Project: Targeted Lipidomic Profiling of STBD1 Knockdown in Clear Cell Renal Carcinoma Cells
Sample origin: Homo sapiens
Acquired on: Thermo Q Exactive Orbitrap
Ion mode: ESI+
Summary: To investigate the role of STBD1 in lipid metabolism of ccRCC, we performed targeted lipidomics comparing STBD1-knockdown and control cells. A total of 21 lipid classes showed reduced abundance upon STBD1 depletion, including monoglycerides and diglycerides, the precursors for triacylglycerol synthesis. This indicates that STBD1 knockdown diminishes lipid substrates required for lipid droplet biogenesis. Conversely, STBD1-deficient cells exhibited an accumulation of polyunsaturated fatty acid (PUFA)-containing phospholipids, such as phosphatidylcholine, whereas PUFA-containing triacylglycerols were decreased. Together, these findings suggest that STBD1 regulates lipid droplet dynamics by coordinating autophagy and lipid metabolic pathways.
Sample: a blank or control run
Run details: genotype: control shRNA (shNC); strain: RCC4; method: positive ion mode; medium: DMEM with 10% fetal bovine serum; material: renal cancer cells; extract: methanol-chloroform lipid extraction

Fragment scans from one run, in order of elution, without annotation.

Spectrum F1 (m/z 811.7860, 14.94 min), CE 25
<mz>107.130 270.225 364.982 492.706 658.503 811.786</mz>
<relInt>2 2 3 3 2 100</relInt>

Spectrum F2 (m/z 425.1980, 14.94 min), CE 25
<mz>88.113 90.977 102.129 179.144 332.277 343.713</mz>
<relInt>100 42 56 30 29 33</relInt>

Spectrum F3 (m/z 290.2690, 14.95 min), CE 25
<mz>171.172 242.247 290.267</mz>
<relInt>6 13 100</relInt>

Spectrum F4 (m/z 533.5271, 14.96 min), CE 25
<mz>533.359 533.527 533.698</mz>
<relInt>1 100 1</relInt>

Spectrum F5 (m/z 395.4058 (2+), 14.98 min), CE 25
<mz>91.264 97.483 251.386 369.212 386.892 387.393 388.026 395.406 691.731</mz>
<relInt>5 18 4 4 100 24 4 93 4</relInt>

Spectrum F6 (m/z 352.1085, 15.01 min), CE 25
<mz>97.480 102.128</mz>
<relInt>8 100</relInt>

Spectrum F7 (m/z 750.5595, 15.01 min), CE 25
<mz>88.113 102.128 718.683 730.854</mz>
<relInt>100 5 4 4</relInt>

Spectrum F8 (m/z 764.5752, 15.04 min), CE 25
<mz>102.128</mz>
<relInt>100</relInt>

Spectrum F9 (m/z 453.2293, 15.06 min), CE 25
<mz>102.128</mz>
<relInt>100</relInt>

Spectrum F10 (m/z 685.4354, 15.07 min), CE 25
<mz>121.010 209.902 303.157 359.030 392.020 570.551 685.435</mz>
<relInt>3 3 4 4 4 8 100</relInt>

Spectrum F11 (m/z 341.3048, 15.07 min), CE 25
<mz>81.071 95.086 97.102 109.102 197.245 341.304</mz>
<relInt>44 100 50 51 43 60</relInt>

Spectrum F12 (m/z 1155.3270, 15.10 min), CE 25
<mz>229.966 563.774 652.219 795.029 882.814</mz>
<relInt>82 95 91 88 100</relInt>

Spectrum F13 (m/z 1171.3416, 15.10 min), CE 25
<mz>229.987 247.123 315.250 373.289</mz>
<relInt>100 81 73 84</relInt>

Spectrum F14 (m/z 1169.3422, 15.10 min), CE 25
<mz>97.481 118.032 159.483 219.564 409.630</mz>
<relInt>100 62 54 53 58</relInt>

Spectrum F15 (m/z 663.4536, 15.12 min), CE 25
<mz>99.092 439.202 495.266 551.330 607.392 663.452</mz>
<relInt>6 27 100 72 34 8</relInt>

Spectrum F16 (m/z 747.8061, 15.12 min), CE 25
<mz>83.084 83.090 226.217 522.598 747.807</mz>
<relInt>2 6 35 23 100</relInt>

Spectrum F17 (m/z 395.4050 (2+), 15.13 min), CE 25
<mz>81.702 96.488 97.483 102.328 139.453 160.234 268.990 337.849 352.374 386.892 387.394 395.405 403.241 425.480</mz>
<relInt>4 3 7 3 3 3 4 7 4 74 33 100 4 4</relInt>

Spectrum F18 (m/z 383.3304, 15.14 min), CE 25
<mz>81.071 267.788 383.331</mz>
<relInt>8 5 100</relInt>

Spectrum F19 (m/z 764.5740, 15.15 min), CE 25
<mz>102.128</mz>
<relInt>100</relInt>

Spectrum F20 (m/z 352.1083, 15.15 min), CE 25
<mz>97.480 102.128</mz>
<relInt>7 100</relInt>

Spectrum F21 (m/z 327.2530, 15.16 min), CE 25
<mz>80.949 81.071 89.060 95.086 109.102 127.112 133.086 217.196 225.222 235.205 327.252</mz>
<relInt>30 23 53 33 53 76 37 23 28 29 100</relInt>

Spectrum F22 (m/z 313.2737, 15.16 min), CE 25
<mz>81.070 111.081 171.062 271.227 313.273</mz>
<relInt>68 36 36 67 100</relInt>

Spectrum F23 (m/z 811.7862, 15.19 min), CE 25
<mz>132.007 317.766 321.313 579.305 811.786</mz>
<relInt>2 2 3 11 100</relInt>

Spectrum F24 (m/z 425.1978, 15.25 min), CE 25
<mz>88.113 90.945 90.977 116.911 220.936 236.168 256.809 288.919</mz>
<relInt>100 22 49 21 31 21 23 23</relInt>

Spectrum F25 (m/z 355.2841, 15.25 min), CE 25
<mz>81.070 83.086 97.102 123.117 207.004 270.283 355.284</mz>
<relInt>16 14 17 15 14 12 100</relInt>

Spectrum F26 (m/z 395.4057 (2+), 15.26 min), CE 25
<mz>97.221 97.481 97.488 102.664 214.596 256.684 278.277 337.848 372.879 386.892 387.394 395.405 438.649 659.270 668.099 732.739</mz>
<relInt>5 7 4 4 5 4 5 8 6 96 32 100 5 5 5 7</relInt>

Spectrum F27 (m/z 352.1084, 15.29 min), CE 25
<mz>102.128</mz>
<relInt>100</relInt>

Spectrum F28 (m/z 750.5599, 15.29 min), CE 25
<mz>88.113</mz>
<relInt>100</relInt>

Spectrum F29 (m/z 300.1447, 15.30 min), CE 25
<mz>79.771 80.554 95.007 97.484 98.362 108.388 215.370 300.145</mz>
<relInt>4 4 4 6 4 4 4 100</relInt>

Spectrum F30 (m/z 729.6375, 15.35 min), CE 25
<mz>168.039 290.276 447.709 511.776 729.634</mz>
<relInt>7 8 8 7 100</relInt>

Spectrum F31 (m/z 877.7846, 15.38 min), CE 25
<mz>95.086 97.102 109.102 225.221 268.706 453.356 523.471 739.079</mz>
<relInt>35 40 77 38 33 100 85 36</relInt>

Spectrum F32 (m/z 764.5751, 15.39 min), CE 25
<mz>102.128</mz>
<relInt>100</relInt>

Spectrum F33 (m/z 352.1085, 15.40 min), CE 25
<mz>102.128</mz>
<relInt>100</relInt>

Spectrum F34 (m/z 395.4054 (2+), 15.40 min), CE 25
<mz>97.480 117.230 191.150 266.208 335.237 337.850 386.892 387.393 395.405 522.598 696.397</mz>
<relInt>8 5 5 5 5 7 100 22 90 8 5</relInt>

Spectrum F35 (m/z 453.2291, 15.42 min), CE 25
<mz>102.128</mz>
<relInt>100</relInt>

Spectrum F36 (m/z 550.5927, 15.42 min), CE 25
<mz>97.480 137.651 298.311 550.593</mz>
<relInt>2 1 1 100</relInt>

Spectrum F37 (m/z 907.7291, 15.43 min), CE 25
<mz>239.095 326.989 347.258 355.069 565.764 598.723 900.985</mz>
<relInt>100 66 63 76 79 68 86</relInt>

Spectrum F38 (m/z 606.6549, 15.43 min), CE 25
<mz>85.102 284.295 606.652</mz>
<relInt>15 100 9</relInt>

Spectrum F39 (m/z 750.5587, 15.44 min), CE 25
<mz>88.113 579.289</mz>
<relInt>100 10</relInt>

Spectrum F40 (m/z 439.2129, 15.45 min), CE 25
<mz>83.593 85.375 85.446 88.113 97.481 101.204 102.128 105.190 136.874 192.479 331.623</mz>
<relInt>5 8 6 48 17 6 100 6 6 8 6</relInt>
